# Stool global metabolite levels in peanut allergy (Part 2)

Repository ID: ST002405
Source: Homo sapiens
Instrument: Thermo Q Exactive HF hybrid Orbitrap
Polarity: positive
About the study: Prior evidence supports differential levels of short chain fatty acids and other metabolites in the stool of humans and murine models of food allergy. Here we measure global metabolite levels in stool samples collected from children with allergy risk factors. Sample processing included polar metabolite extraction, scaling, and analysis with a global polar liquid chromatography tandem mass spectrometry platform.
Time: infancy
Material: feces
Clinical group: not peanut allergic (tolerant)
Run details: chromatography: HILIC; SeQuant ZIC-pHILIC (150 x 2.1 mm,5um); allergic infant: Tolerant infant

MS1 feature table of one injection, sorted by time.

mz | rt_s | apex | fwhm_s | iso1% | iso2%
400.2325 | 455 | 1.4e5 | 11 | - | -
286.1644 | 455 | 1.3e5 | 11 | - | -
443.2239 | 455 | 1.1e5 | 12 | - | -
132.0474 | 457 | 4.5e5 | 17 | - | -
132.0865 | 457 | 4.4e5 | 18 | - | -
86.0825 | 457 | 3.5e5 | 11 | - | -
131.7431 | 457 | 3.2e5 | 15 | 43 | -
217.0965 | 457 | 2.4e5 | 20 | - | -
132.0627 | 457 | 1.8e5 | 17 | - | -
174.1128 | 457 | 1.8e5 | 16 | - | -
132.0430 | 457 | 1.5e5 | 17 | - | -
132.1348 | 457 | 1.3e5 | 14 | - | -
132.0699 | 457 | 1.2e5 | 13 | - | -
75.0320 | 457 | 1.0e5 | 14 | - | -
132.1174 | 459 | 5.2e5 | 19 | - | -
227.1267 | 459 | 3.8e5 | 12 | - | -
221.0923 | 459 | 1.7e5 | 8 | - | -
268.1222 | 459 | 1.6e5 | 12 | 28 | -
207.1233 | 459 | 1.4e5 | 11 | - | -
132.1570 | 460 | 4.8e5 | 17 | - | -
262.1635 | 460 | 4.6e5 | 20 | - | -
86.1115 | 460 | 3.4e5 | 15 | - | -
340.1773 | 460 | 3.0e5 | 15 | - | -
227.1285 | 460 | 2.8e5 | 11 | - | -
267.1193 | 460 | 1.6e5 | 9 | - | -
131.8936 | 460 | 1.5e5 | 12 | - | -
726.1771 | 460 | 1.4e5 | 9 | - | -
88.0764 | 460 | 1.3e5 | 17 | - | -
107.8815 | 460 | 1.1e5 | 25 | - | -
121.7878 | 460 | 1.0e5 | 30 | - | -
262.1661 | 462 | 4.9e5 | 12 | - | -
794.2920 | 462 | 2.4e5 | 9 | - | -
263.1952 | 462 | 1.9e5 | 9 | - | -
239.1009 | 462 | 1.7e5 | 7 | - | -
263.1686 | 462 | 1.7e5 | 6 | - | -
360.2140 | 462 | 1.6e5 | 11 | - | -
119.0165 | 462 | 1.4e5 | 16 | - | -
209.0909 | 462 | 1.1e5 | 9 | - | -
188.0912 | 463 | 4.2e5 | 12 | - | -
340.1738 | 463 | 3.0e5 | 15 | - | -
268.1199 | 463 | 2.9e5 | 6 | - | -
337.1946 | 463 | 1.4e5 | 9 | - | -
132.1363 | 463 | 1.3e5 | 12 | - | -
188.0923 | 464 | 5.8e5 | 14 | - | -
232.1280 | 464 | 3.4e5 | 20 | - | -
116.0712 | 464 | 2.7e5 | 21 | - | -
131.7701 | 464 | 2.6e5 | 9 | - | -
188.1117 | 464 | 2.2e5 | 22 | - | -
132.4354 | 464 | 2.0e5 | 36 | - | -
132.1231 | 464 | 2.0e5 | 16 | - | -
225.0845 | 464 | 1.9e5 | 19 | - | -
229.0854 | 464 | 1.6e5 | 22 | - | -
272.1481 | 464 | 1.4e5 | 11 | - | -
303.1657 | 464 | 1.2e5 | 17 | - | -
312.1092 | 464 | 1.1e5 | 7 | - | -
90.0920 | 464 | 1.0e5 | 58 | - | -
680.2253 | 466 | 4.4e5 | 10 | 31 | -
232.1300 | 466 | 4.3e5 | 22 | - | -
227.1035 | 466 | 3.8e5 | 13 | - | -
685.1780 | 466 | 3.5e5 | 13 | 36 | -
137.0812 | 466 | 3.4e5 | 9 | - | -
279.1323 | 466 | 3.1e5 | 6 | - | -
145.1055 | 466 | 2.7e5 | 14 | - | -
101.0604 | 466 | 2.6e5 | 9 | - | -
337.1985 | 466 | 2.3e5 | 15 | - | -
294.1169 | 466 | 2.3e5 | 10 | - | -
110.0716 | 466 | 2.2e5 | 9 | - | -
245.1372 | 466 | 2.1e5 | 14 | - | -
245.1394 | 466 | 2.0e5 | 14 | - | -
163.1332 | 466 | 1.9e5 | 58 | - | -
306.1354 | 466 | 1.6e5 | 7 | - | -
89.1079 | 466 | 1.5e5 | 23 | - | -
186.0767 | 466 | 1.5e5 | 23 | - | -
226.1174 | 466 | 1.4e5 | 36 | - | -
378.2495 | 466 | 1.4e5 | 4 | - | -
171.1498 | 466 | 1.2e5 | 12 | - | -
276.1070 | 466 | 1.2e5 | 11 | - | -
150.0777 | 468 | 5.5e5 | 17 | - | -
142.0498 | 468 | 4.8e5 | 14 | - | -
227.1015 | 468 | 4.5e5 | 15 | - | -
358.1952 | 468 | 3.5e5 | 14 | - | -
134.0812 | 468 | 2.6e5 | 17 | - | -
141.4642 | 469 | 5.6e5 | 11 | - | -
230.1144 | 469 | 5.2e5 | 16 | - | -
160.0970 | 469 | 4.3e5 | 8 | - | -
146.0812 | 469 | 2.9e5 | 11 | - | -
279.1349 | 469 | 2.6e5 | 11 | - | -
104.0711 | 471 | 4.8e5 | 17 | - | -
130.0501 | 471 | 4.0e5 | 8 | - | -
140.6994 | 471 | 3.3e5 | 11 | - | -
281.1232 | 471 | 3.2e5 | 13 | - | -
124.0527 | 471 | 3.0e5 | 11 | - | -
226.1082 | 471 | 1.6e5 | 8 | - | -
96.2280 | 471 | 1.2e5 | 39 | - | -
77.7953 | 471 | 1.1e5 | 13 | - | -
96.0685 | 471 | 1.0e5 | 10 | - | -
77.9452 | 471 | 9.7e4 | 21 | - | -
277.1747 | 471 | 9.0e4 | 17 | - | -
437.1245 | 472 | 4.2e5 | 28 | 20 | -
137.0460 | 472 | 3.7e5 | 13 | - | -
68.0374 | 472 | 2.7e5 | 7 | - | -
269.0873 | 472 | 2.6e5 | 8 | - | -
82.0531 | 472 | 2.5e5 | 5 | - | -
208.0604 | 472 | 2.5e5 | 7 | - | -
152.0707 | 472 | 2.4e5 | 22 | - | -
267.0972 | 472 | 1.2e5 | 10 | - | -
70.6978 | 472 | 1.0e5 | 8 | - | -
77.8179 | 472 | 9.9e4 | 14 | - | -
243.1449 | 472 | 9.6e4 | 7 | - | -
77.7610 | 472 | 9.1e4 | 43 | - | -
328.1607 | 472 | 8.8e4 | 12 | - | -
70.6969 | 472 | 8.7e4 | 9 | - | -
86.3643 | 472 | 8.5e4 | 32 | - | -
77.7727 | 472 | 8.5e4 | 32 | - | -
141.0470 | 474 | 4.4e5 | 11 | - | -
141.0941 | 474 | 4.2e5 | 11 | - | -
103.1234 | 474 | 3.3e5 | 13 | - | -
141.4338 | 474 | 3.2e5 | 10 | - | -
107.8837 | 474 | 1.4e5 | 10 | - | -
86.3655 | 474 | 9.4e4 | 17 | - | -
141.1266 | 476 | 6.0e5 | 11 | - | -
114.0915 | 476 | 4.0e5 | 5 | - | -
335.1800 | 476 | 3.8e5 | 11 | - | -
314.1699 | 476 | 1.9e5 | 16 | - | -
86.3665 | 476 | 9.8e4 | 34 | - | -
107.8819 | 476 | 9.0e4 | 33 | - | -
96.2297 | 476 | 8.9e4 | 34 | - | -
121.7927 | 476 | 8.4e4 | 24 | - | -
107.8844 | 476 | 8.2e4 | 24 | - | -
134.0329 | 477 | 5.2e5 | 15 | - | -
223.0928 | 477 | 4.5e5 | 15 | - | -
100.0763 | 477 | 4.2e5 | 8 | - | -
132.1223 | 477 | 3.0e5 | 14 | - | -
335.1833 | 477 | 2.6e5 | 7 | - | -
132.0811 | 477 | 2.1e5 | 26 | - | -
77.9466 | 477 | 1.9e5 | 11 | - | -
70.6997 | 477 | 1.5e5 | 14 | - | -
96.2314 | 477 | 9.2e4 | 11 | - | -
121.7907 | 477 | 9.0e4 | 19 | - | -
223.0948 | 479 | 5.3e5 | 13 | - | -
132.1184 | 479 | 4.2e5 | 11 | - | -
175.1082 | 479 | 4.1e5 | 17 | - | -
144.0659 | 479 | 4.0e5 | 11 | - | -
189.0867 | 479 | 3.8e5 | 12 | - | -
370.2051 | 479 | 2.6e5 | 12 | - | -
191.1026 | 479 | 2.4e5 | 13 | - | -
432.1731 | 479 | 2.1e5 | 11 | - | -
254.1314 | 479 | 2.0e5 | 12 | - | -
123.0405 | 479 | 1.8e5 | 11 | - | -
131.6297 | 479 | 1.4e5 | 35 | - | -
318.1925 | 480 | 5.6e5 | 12 | - | -
315.1597 | 480 | 4.7e5 | 20 | - | -
261.0931 | 480 | 3.6e5 | 17 | - | -
261.0957 | 480 | 3.0e5 | 14 | - | -
132.4626 | 480 | 3.0e5 | 19 | - | -
432.1690 | 480 | 2.6e5 | 14 | - | -
147.0652 | 480 | 2.6e5 | 8 | - | -
343.1889 | 480 | 2.1e5 | 12 | - | -
132.0428 | 480 | 1.9e5 | 8 | - | -
164.0919 | 480 | 1.8e5 | 17 | - | -
112.0722 | 480 | 1.6e5 | 13 | - | -
263.1602 | 480 | 1.4e5 | 8 | - | -
196.0599 | 482 | 2.5e5 | 19 | - | -
131.7701 | 482 | 2.2e5 | 15 | - | -
113.0481 | 482 | 1.7e5 | 10 | - | -
120.0660 | 482 | 1.6e5 | 14 | - | -
326.1800 | 482 | 1.4e5 | 9 | - | -
77.9435 | 482 | 1.3e5 | 21 | - | -
189.0878 | 483 | 5.5e5 | 11 | - | -
318.1894 | 483 | 5.2e5 | 17 | 30 | -
138.1160 | 483 | 4.8e5 | 32 | - | -
280.1376 | 483 | 4.3e5 | 22 | - | -
124.0590 | 483 | 1.9e5 | 7 | - | -
178.0535 | 483 | 1.9e5 | 11 | - | -
256.1399 | 483 | 1.7e5 | 17 | - | -
280.1404 | 485 | 4.2e5 | 20 | - | -
370.2087 | 485 | 2.9e5 | 7 | - | -
479.2188 | 485 | 1.6e5 | 12 | - | -
422.2736 | 485 | 1.5e5 | 11 | - | -
343.1908 | 485 | 1.5e5 | 11 | - | -
345.2482 | 485 | 1.5e5 | 21 | - | -
107.8863 | 485 | 1.4e5 | 6 | - | -
262.1270 | 485 | 1.4e5 | 21 | - | -
208.1185 | 485 | 1.3e5 | 16 | - | -
263.1977 | 485 | 1.3e5 | 11 | - | -
86.1114 | 487 | 4.1e5 | 8 | - | -
249.1220 | 487 | 2.9e5 | 15 | - | -
379.0620 | 487 | 1.7e5 | 16 | - | -
132.1355 | 487 | 1.1e5 | 9 | - | -
249.1244 | 488 | 2.3e5 | 11 | - | -
260.1389 | 488 | 2.3e5 | 12 | - | -
527.2097 | 488 | 1.6e5 | 12 | - | -
341.1093 | 488 | 1.5e5 | 19 | - | -
236.1825 | 488 | 1.4e5 | 45 | - | -
312.1423 | 488 | 1.3e5 | 12 | - | -
229.0856 | 488 | 9.3e4 | 14 | - | -
134.1024 | 488 | 9.2e4 | 11 | - | -
703.1877 | 490 | 4.1e5 | 11 | 37 | -
324.0990 | 490 | 3.3e5 | 16 | - | -
116.0711 | 490 | 3.0e5 | 8 | - | -
139.0180 | 490 | 2.7e5 | 39 | - | -
144.0661 | 490 | 2.2e5 | 14 | - | -
249.0594 | 490 | 1.6e5 | 21 | - | -
203.0543 | 490 | 1.4e5 | 8 | - | -
366.1179 | 490 | 1.3e5 | 13 | - | -
358.2555 | 490 | 1.0e5 | 11 | - | -
232.1180 | 490 | 8.7e4 | 34 | - | -
703.1943 | 491 | 4.4e5 | 12 | 34 | -
104.0712 | 491 | 3.8e5 | 14 | - | -
148.0605 | 491 | 3.7e5 | 13 | - | -
146.0602 | 491 | 3.4e5 | 5 | - | -
341.1066 | 491 | 3.0e5 | 12 | - | -
214.0901 | 491 | 2.5e5 | 8 | - | -
218.1208 | 491 | 2.4e5 | 40 | - | -
501.1956 | 491 | 2.3e5 | 10 | 23 | -
154.0725 | 491 | 2.2e5 | 10 | - | -
416.2149 | 491 | 2.0e5 | 9 | - | -
366.1225 | 491 | 1.8e5 | 11 | - | -
204.1065 | 491 | 1.5e5 | 8 | - | -
480.1876 | 491 | 1.2e5 | 11 | - | -
148.0609 | 493 | 4.4e5 | 11 | - | -
491.1604 | 493 | 3.0e5 | 13 | - | -
150.0767 | 493 | 2.9e5 | 17 | - | -
140.0346 | 493 | 2.7e5 | 8 | - | -
174.1132 | 493 | 2.0e5 | 13 | - | -
150.1246 | 493 | 1.9e5 | 14 | - | -
278.1721 | 493 | 1.8e5 | 8 | - | -
150.4953 | 493 | 1.6e5 | 21 | - | -
89.0797 | 493 | 1.6e5 | 6 | - | -
201.0871 | 493 | 1.2e5 | 8 | - | -
205.1494 | 494 | 3.1e5 | 18 | - | -
501.1900 | 494 | 3.0e5 | 11 | 18 | -
278.1697 | 494 | 2.0e5 | 11 | - | -
262.1297 | 494 | 1.9e5 | 8 | - | -
133.0601 | 494 | 1.5e5 | 12 | - | -
161.1296 | 494 | 1.4e5 | 13 | - | -
135.0443 | 494 | 1.4e5 | 12 | - | -
359.2384 | 494 | 1.3e5 | 25 | - | -
312.1283 | 494 | 1.3e5 | 6 | - | -
74.0242 | 494 | 1.1e5 | 8 | - | -
496.1704 | 494 | 1.1e5 | 11 | - | -
242.1579 | 494 | 9.1e4 | 10 | - | -
151.0558 | 496 | 5.4e5 | 14 | - | -
146.0604 | 496 | 4.8e5 | 15 | - | -
205.0434 | 496 | 3.3e5 | 13 | - | -
149.6224 | 496 | 3.0e5 | 12 | - | -
150.4967 | 496 | 2.6e5 | 11 | - | -
354.2831 | 496 | 2.1e5 | 23 | - | -
182.0818 | 496 | 2.0e5 | 11 | - | -
365.0922 | 496 | 1.9e5 | 16 | - | -
171.1493 | 496 | 1.8e5 | 25 | - | -
118.0655 | 496 | 1.6e5 | 19 | - | -
365.1802 | 496 | 1.4e5 | 11 | - | -
261.0955 | 496 | 1.3e5 | 14 | - | -
162.0896 | 496 | 1.3e5 | 5 | - | -
96.2297 | 496 | 9.5e4 | 12 | - | -
303.1534 | 497 | 4.3e5 | 18 | - | -
196.0610 | 497 | 3.8e5 | 26 | - | -
132.0820 | 497 | 2.5e5 | 26 | - | -
140.0346 | 497 | 2.4e5 | 6 | - | -
109.0640 | 497 | 2.3e5 | 11 | - | -
172.0970 | 497 | 2.2e5 | 11 | - | -
150.0393 | 497 | 2.2e5 | 17 | - | -
201.0877 | 497 | 2.1e5 | 5 | - | -
114.0551 | 497 | 2.0e5 | 8 | - | -
87.0269 | 497 | 1.8e5 | 14 | - | -
296.1259 | 497 | 1.8e5 | 12 | - | -
109.0636 | 497 | 1.7e5 | 14 | - | -
149.6565 | 497 | 1.5e5 | 10 | - | -
150.4622 | 497 | 1.4e5 | 12 | - | -
449.2296 | 497 | 1.4e5 | 14 | - | -
928.2775 | 497 | 1.4e5 | 13 | - | -
84.0814 | 497 | 1.3e5 | 6 | - | -
161.0553 | 497 | 1.3e5 | 12 | - | -
150.0806 | 497 | 1.2e5 | 9 | - | -
196.0715 | 497 | 1.1e5 | 10 | - | -
156.0369 | 497 | 1.1e5 | 8 | - | -
204.4008 | 497 | 9.1e4 | 9 | - | -
150.0344 | 497 | 8.4e4 | 9 | - | -
303.1563 | 499 | 5.3e5 | 20 | 32 | -
159.0917 | 499 | 5.1e5 | 9 | - | -
205.0444 | 499 | 4.0e5 | 16 | - | -
218.1146 | 499 | 3.5e5 | 15 | - | -
227.0800 | 499 | 3.4e5 | 13 | - | -
213.0977 | 499 | 3.1e5 | 23 | - | -
205.1516 | 499 | 3.0e5 | 17 | - | -
218.1130 | 499 | 3.0e5 | 14 | - | -
409.1853 | 499 | 2.7e5 | 14 | - | -
146.0815 | 499 | 2.3e5 | 12 | - | -
138.0254 | 499 | 2.3e5 | 6 | - | -
169.0588 | 499 | 2.1e5 | 14 | - | -
214.0916 | 499 | 2.0e5 | 20 | - | -
144.0811 | 499 | 2.0e5 | 8 | - | -
184.0719 | 499 | 1.9e5 | 9 | - | -
150.1257 | 499 | 1.8e5 | 17 | - | -
174.0762 | 499 | 1.8e5 | 13 | - | -
606.2233 | 499 | 1.4e5 | 23 | 56 | -
133.0044 | 499 | 1.3e5 | 10 | - | -
190.1077 | 499 | 1.2e5 | 6 | - | -
157.0719 | 499 | 1.1e5 | 15 | - | -
230.1584 | 499 | 1.0e5 | 14 | - | -
361.1443 | 499 | 1.0e5 | 12 | - | -
247.1657 | 499 | 9.6e4 | 7 | - | -
252.0942 | 501 | 1.5e5 | 60 | - | -
154.0728 | 501 | 1.4e5 | 10 | - | -
178.0718 | 501 | 1.1e5 | 7 | - | -
134.1089 | 501 | 1.0e5 | 7 | - | -
170.0603 | 501 | 1.0e5 | 7 | - | -
70.0658 | 501 | 8.9e4 | 17 | - | -
159.0922 | 502 | 2.9e5 | 16 | - | -
148.0431 | 502 | 2.8e5 | 6 | - | -
172.0972 | 502 | 2.2e5 | 9 | - | -
87.1005 | 502 | 2.1e5 | 7 | - | -
114.0556 | 502 | 2.0e5 | 14 | - | -
214.1260 | 502 | 1.6e5 | 39 | - | -
123.0408 | 502 | 1.6e5 | 17 | - | -
331.2318 | 502 | 1.4e5 | 24 | - | -
209.0896 | 502 | 1.4e5 | 21 | - | -
187.0372 | 502 | 1.1e5 | 7 | - | -
130.0693 | 502 | 1.0e5 | 17 | - | -
227.0778 | 503 | 2.9e5 | 11 | - | -
252.0967 | 503 | 1.5e5 | 39 | - | -
184.0610 | 503 | 9.0e4 | 7 | - | -
345.1478 | 503 | 8.4e4 | 11 | - | -
138.0849 | 505 | 4.9e5 | 17 | - | -
218.0779 | 505 | 3.8e5 | 6 | 15 | -
197.1006 | 505 | 2.6e5 | 10 | - | -
183.0748 | 505 | 2.3e5 | 11 | - | -
160.0373 | 505 | 2.0e5 | 14 | - | -
144.0812 | 505 | 1.8e5 | 6 | - | -
317.0825 | 505 | 1.7e5 | 16 | - | -
160.0609 | 505 | 1.2e5 | 15 | - | -
611.1827 | 505 | 1.2e5 | 11 | - | -
611.1766 | 505 | 1.2e5 | 21 | - | -
371.1459 | 505 | 1.1e5 | 12 | - | -
227.1149 | 505 | 1.1e5 | 15 | - | -
245.1314 | 505 | 1.0e5 | 16 | - | -
137.9963 | 505 | 9.8e4 | 8 | - | -
236.1505 | 505 | 9.7e4 | 12 | - | -
218.0793 | 506 | 3.5e5 | 15 | 16 | -
225.0836 | 506 | 2.7e5 | 45 | - | -
352.1254 | 506 | 2.4e5 | 12 | 10 | -
146.0815 | 506 | 2.0e5 | 17 | - | -
236.1481 | 506 | 1.4e5 | 11 | - | -
400.1836 | 506 | 1.2e5 | 8 | - | -
202.2277 | 506 | 1.1e5 | 8 | - | -
236.1139 | 506 | 1.0e5 | 17 | - | -
306.1897 | 506 | 9.4e4 | 11 | - | -
338.3395 | 506 | 9.4e4 | 37 | - | -
426.1896 | 506 | 8.8e4 | 7 | - | -
346.1953 | 506 | 8.8e4 | 8 | - | -
213.0847 | 507 | 1.4e5 | 9 | - | -
184.0723 | 507 | 1.3e5 | 7 | - | -
371.1495 | 507 | 1.1e5 | 9 | - | -
606.2267 | 507 | 9.1e4 | 15 | - | -
157.0611 | 509 | 4.1e5 | 12 | - | -
176.0921 | 509 | 4.0e5 | 21 | - | -
100.0512 | 509 | 3.4e5 | 12 | - | -
139.0524 | 509 | 2.2e5 | 14 | - | -
146.9809 | 509 | 2.0e5 | 23 | - | -
352.1217 | 509 | 2.0e5 | 18 | 12 | -
169.0976 | 509 | 1.9e5 | 15 | - | -
316.1768 | 509 | 1.7e5 | 12 | - | -
137.6702 | 509 | 1.1e5 | 11 | - | -
134.0814 | 509 | 1.1e5 | 17 | - | -
114.0556 | 509 | 1.0e5 | 8 | - | -
202.2287 | 509 | 1.0e5 | 11 | - | -
322.1851 | 509 | 9.4e4 | 12 | - | -
138.4417 | 509 | 9.2e4 | 9 | - | -
353.1895 | 509 | 8.3e4 | 8 | - | -
180.1235 | 509 | 8.3e4 | 5 | - | -
152.1284 | 510 | 3.5e5 | 35 | - | -
316.1736 | 510 | 1.5e5 | 15 | - | -
171.1496 | 510 | 1.3e5 | 32 | - | -
227.1131 | 510 | 1.2e5 | 16 | - | -
236.1115 | 510 | 1.1e5 | 21 | - | -
260.1506 | 510 | 1.1e5 | 11 | - | -
260.1477 | 510 | 1.1e5 | 16 | - | -
192.1053 | 510 | 1.0e5 | 20 | - | -
426.1842 | 510 | 9.3e4 | 5 | - | -
263.1045 | 510 | 9.1e4 | 19 | - | -
338.3437 | 510 | 8.6e4 | 8 | - | -
198.0769 | 511 | 2.1e5 | 6 | - | -
173.0426 | 511 | 1.9e5 | 15 | - | -
145.0474 | 511 | 1.6e5 | 11 | - | -
223.0995 | 511 | 1.4e5 | 21 | - | -
198.0221 | 511 | 1.4e5 | 12 | - | -
138.0863 | 511 | 1.3e5 | 12 | - | -
226.1262 | 511 | 1.1e5 | 21 | - | -
188.1284 | 511 | 9.2e4 | 14 | - | -
245.0838 | 511 | 8.3e4 | 17 | - | -
244.0917 | 513 | 4.4e5 | 17 | 10 | -
239.0991 | 513 | 3.3e5 | 35 | 12 | -
209.0905 | 513 | 1.1e5 | 29 | - | -
266.0760 | 513 | 9.8e4 | 16 | - | -
212.0389 | 513 | 8.4e4 | 9 | - | -
139.0182 | 514 | 3.2e5 | 25 | - | -
379.1875 | 514 | 1.2e5 | 17 | - | -
190.1070 | 514 | 9.7e4 | 30 | - | -
266.0731 | 514 | 8.5e4 | 17 | - | -
